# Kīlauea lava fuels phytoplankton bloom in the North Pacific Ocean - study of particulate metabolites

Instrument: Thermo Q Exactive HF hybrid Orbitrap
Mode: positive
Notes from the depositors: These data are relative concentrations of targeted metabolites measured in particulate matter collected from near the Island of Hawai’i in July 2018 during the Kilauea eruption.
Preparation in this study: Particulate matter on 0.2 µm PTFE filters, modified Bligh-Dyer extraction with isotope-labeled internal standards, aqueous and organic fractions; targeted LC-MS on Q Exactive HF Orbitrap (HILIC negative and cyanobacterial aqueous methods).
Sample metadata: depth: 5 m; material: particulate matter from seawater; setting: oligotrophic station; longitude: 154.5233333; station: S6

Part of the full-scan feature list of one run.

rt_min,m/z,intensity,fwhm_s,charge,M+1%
1.02,282.0948,2.8e5,2,-,-
1.02,181.0716,1.2e5,19,-,-
1.02,93.0452,1.1e5,2,-,-
1.02,175.0787,1.0e5,2,-,-
1.02,340.0214,7.3e4,2,-,-
1.02,338.0233,6.7e4,2,-,-
1.02,260.9557,4.6e4,3,-,-
1.02,169.9645,4.4e4,3,-,-
1.02,112.0760,4.2e4,4,-,-
1.02,231.9556,4.1e4,2,-,-
1.02,180.5744,9.9e4,2,-,-
1.02,204.9949,9.1e4,19,-,-
1.02,110.0604,4.7e4,2,-,-
1.02,169.0088,4.1e4,4,-,-
1.03,133.9681,1.3e5,167,-,-
1.03,290.0860,1.1e5,2,-,-
1.03,193.9737,7.4e4,21,-,-
1.03,403.2553,5.5e4,2,-,-
1.03,170.9936,4.6e4,5,-,-
1.03,291.0699,4.9e5,2,-,-
1.03,269.0880,3.8e5,2,-,-
1.03,160.1081,2.7e5,2,-,-
1.03,269.1014,9.0e4,2,-,-
1.03,215.1391,8.8e4,3,-,-
1.03,141.0340,6.1e4,1,-,-
1.03,93.0219,4.5e4,3,-,-
1.04,147.9897,7.2e4,98,-,-
1.04,111.0920,1.3e5,4,-,-
1.04,97.0289,4.9e4,2,-,-
1.04,287.8964,4.7e4,2,-,-
1.04,129.0533,4.2e4,3,-,-
1.05,153.0408,4.1e5,2,-,-
1.05,187.1441,9.7e4,4,-,-
1.05,167.0678,4.4e4,3,-,-
1.05,328.8277,4.1e4,2,-,-
1.05,233.0785,1.3e5,2,-,-
1.06,240.1805,3.5e5,2,-,-
1.06,301.1394,1.8e5,3,-,-
1.06,187.0941,1.8e5,3,-,-
1.06,212.1491,1.5e5,2,-,-
